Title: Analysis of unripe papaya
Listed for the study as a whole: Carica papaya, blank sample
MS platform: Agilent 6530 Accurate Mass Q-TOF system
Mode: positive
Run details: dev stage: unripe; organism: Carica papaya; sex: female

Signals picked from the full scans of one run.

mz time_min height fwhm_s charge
924.014 8.57 5.2e3 20 -
922.010 8.81 1.5e5 21 1
121.051 8.81 3.5e4 21 -
176.930 8.86 3.1e3 39 -
924.014 9.07 5.2e3 20 -
923.012 9.14 3.2e4 21 -
922.010 9.16 1.6e5 21 -
121.051 9.16 3.6e4 21 -
97.969 9.18 7.1e3 417 -
922.010 9.52 1.6e5 21 1
121.051 9.52 3.5e4 20 1
158.000 9.52 3.9e3 130 -
175.976 9.61 3.7e3 242 -
924.014 9.73 5.5e3 21 -
922.010 9.87 1.6e5 21 1
121.051 9.87 3.6e4 21 -
182.983 9.89 3.5e3 102 -
923.011 9.93 3.1e4 21 -
128.952 10.19 3.2e3 52 -
924.013 10.20 5.2e3 20 -
922.010 10.21 1.6e5 21 -
121.051 10.21 3.3e4 21 1
158.966 10.26 1.5e4 554 -
922.010 10.59 1.6e5 20 1
121.051 10.59 3.6e4 20 -
924.014 10.71 5.3e3 20 -
922.010 10.91 1.6e5 21 -
121.051 10.91 3.5e4 21 -
923.012 10.94 3.2e4 21 -
182.983 10.97 3.4e3 61 -
130.966 11.11 3.1e3 118 -
924.013 11.20 5.4e3 20 -
922.010 11.29 1.6e5 21 1
121.051 11.29 3.5e4 21 -
141.958 11.32 2.5e4 442 1
128.951 11.38 3.5e3 118 -
122.053 11.63 3.1e3 20 -
922.010 11.65 1.7e5 21 1
121.051 11.65 3.4e4 20 -
182.983 11.67 3.3e3 71 -
924.014 11.69 5.2e3 20 -
176.930 11.69 3.8e3 132 -
140.955 12.00 3.2e3 21 -
922.010 12.01 1.6e5 21 1
121.051 12.01 3.5e4 21 -
314.105 12.03 1.1e4 25 -
922.010 12.04 1.5e5 21 1
152.052 12.09 4.7e3 23 -
330.100 12.09 6.3e3 21 -
168.047 12.10 2.4e4 21 -
312.089 12.12 3.9e3 18 1
924.014 12.36 5.3e3 20 -
121.051 12.36 3.3e4 21 -
924.014 12.43 4.7e3 20 -
122.053 12.48 3.3e3 20 -
121.051 12.68 3.7e4 21 -
232.980 12.70 6.1e3 217 -
922.010 12.72 1.5e5 21 1
149.044 12.74 8.6e3 54 1
133.067 12.74 3.6e3 46 -
249.994 12.75 3.4e3 5 -
176.930 12.91 4.3e3 104 -
924.014 12.95 5.0e3 20 -
249.995 13.04 3.4e3 21 -
122.053 13.05 3.8e3 20 -
922.010 13.08 1.5e5 21 1
121.051 13.08 3.6e4 20 -
922.010 13.11 1.4e5 21 -
923.012 13.22 2.8e4 21 -
232.979 13.40 4.3e3 13 -
121.051 13.41 3.6e4 21 -
370.232 13.46 3.9e3 9 -
922.010 13.47 1.3e5 21 1
121.051 13.48 3.1e4 21 -
924.014 13.51 4.7e3 20 -
232.980 13.57 3.4e3 29 -
175.976 13.74 3.3e3 103 -
140.953 13.84 3.3e3 87 -
924.014 14.02 4.4e3 20 -
121.051 14.05 3.1e4 21 -
922.010 14.14 1.3e5 21 1
922.010 14.18 1.2e5 21 -
924.014 14.22 4.9e3 20 -
121.051 14.51 3.3e4 21 1
923.012 14.51 2.5e4 21 -
923.012 14.53 2.3e4 21 -
298.096 14.55 1.3e4 5 1
188.070 14.75 9.3e3 5 1
205.096 14.76 1.4e4 5 1
924.014 14.81 4.2e3 20 -
922.010 14.86 1.2e5 21 -
121.051 14.86 3.3e4 21 1
923.012 14.89 2.3e4 21 -
418.243 14.90 5.3e4 6 1
122.053 14.98 3.1e3 20 -
158.001 15.10 3.7e3 123 -
924.014 15.18 4.1e3 20 -
922.010 15.22 1.2e5 21 -
121.051 15.22 3.3e4 21 -
923.012 15.25 2.3e4 21 -
924.014 15.27 4.3e3 20 -
400.123 15.44 3.4e3 5 -
922.010 15.55 1.1e5 21 -
121.051 15.57 3.3e4 21 1
666.296 15.81 4.3e3 5 -
924.014 15.83 3.8e3 20 -
922.010 15.93 1.1e5 21 1
121.051 15.93 3.3e4 21 -
114.091 15.96 3.5e3 29 -
223.153 15.99 4.3e3 6 -
923.012 16.04 2.1e4 21 1
504.243 16.17 3.2e4 5 1
256.190 16.26 9.4e4 5 1
922.010 16.29 1.1e5 21 -
121.051 16.29 3.4e4 21 1
158.001 16.43 3.5e3 55 -
924.015 16.49 4.1e3 21 -
121.051 16.62 3.1e4 21 -
922.010 16.64 1.0e5 21 1
328.212 16.74 6.7e3 8 2
238.071 16.83 4.9e3 5 -
922.010 17.00 1.0e5 21 1
121.051 17.00 3.7e4 21 -
158.001 17.08 3.3e3 54 -
465.102 17.20 5.3e3 5 1
757.218 17.20 8.4e4 5 1
611.160 17.20 2.3e4 5 1
303.050 17.20 1.7e4 5 1
759.223 17.21 8.8e3 5 -
531.342 17.26 1.4e4 5 1
266.677 17.27 8.8e3 5 2
266.175 17.28 2.5e4 5 1
924.014 17.29 3.5e3 20 -
246.679 17.31 5.5e3 8 -
923.012 17.34 2.0e4 21 -
491.347 17.34 8.5e3 8 1
246.178 17.35 1.6e4 9 -
922.010 17.36 9.5e4 21 -
121.051 17.36 3.4e4 21 1
313.138 17.45 5.2e3 5 -
252.086 17.51 3.4e3 5 -
924.014 17.54 3.4e3 20 -
163.039 17.57 5.2e3 5 -
237.172 17.58 9.6e3 7 2
473.336 17.59 3.2e3 6 -
247.186 17.64 1.9e4 10 2
280.190 17.66 3.2e3 5 -
477.359 17.70 1.9e4 9 -
380.278 17.70 3.2e3 7 -
220.169 17.71 1.0e4 6 -
475.353 17.72 3.4e5 8 1
407.290 17.72 5.4e3 7 1
256.190 17.72 3.2e3 6 -
922.010 17.72 9.7e4 21 1
121.051 17.72 3.6e4 21 -
238.180 17.73 1.2e6 7 2
229.175 17.73 3.9e3 6 -
236.164 17.74 3.2e3 5 -
252.159 17.96 8.0e3 4 -
244.181 17.99 3.2e3 8 2
611.160 18.05 3.2e3 5 1
121.051 18.08 3.7e4 21 -
922.010 18.08 9.4e4 21 1
923.012 18.12 1.8e4 21 -
374.144 18.29 2.7e4 4 1
379.099 18.30 3.6e3 4 -
237.172 18.40 3.3e3 8 2
121.051 18.41 4.4e4 21 1
245.170 18.42 2.9e4 6 2
922.010 18.44 9.1e4 21 -
924.013 18.44 3.9e3 6 -
270.206 18.52 1.0e4 5 1
239.188 18.60 1.1e5 5 2
477.368 18.60 6.0e4 5 1
183.184 18.60 3.7e3 5 -
251.185 18.73 5.1e3 9 -
354.175 18.78 3.3e3 6 -
922.010 18.80 8.7e4 21 1
121.051 18.80 3.7e4 21 1
147.043 18.83 1.1e4 5 1
165.054 18.84 5.0e3 4 -
254.194 18.87 3.4e3 10 2
457.120 18.88 1.1e4 5 1
399.139 18.88 1.1e5 5 1
404.095 18.88 2.2e4 6 1
420.068 18.88 8.9e3 6 -
382.112 18.88 5.4e3 5 1
127.039 18.89 3.3e3 5 -
427.171 18.90 3.9e3 6 1
231.049 18.90 3.2e3 5 -
165.054 19.00 3.9e3 4 -
147.044 19.01 7.4e3 5 -
182.190 19.15 3.7e3 9 -
121.051 19.15 3.9e4 21 1
922.010 19.16 8.7e4 21 1
149.044 19.18 1.5e4 138 -
177.054 19.18 3.6e3 5 -
924.014 19.23 3.2e3 20 -
922.010 19.52 9.4e4 21 1
121.051 19.52 4.4e4 21 -
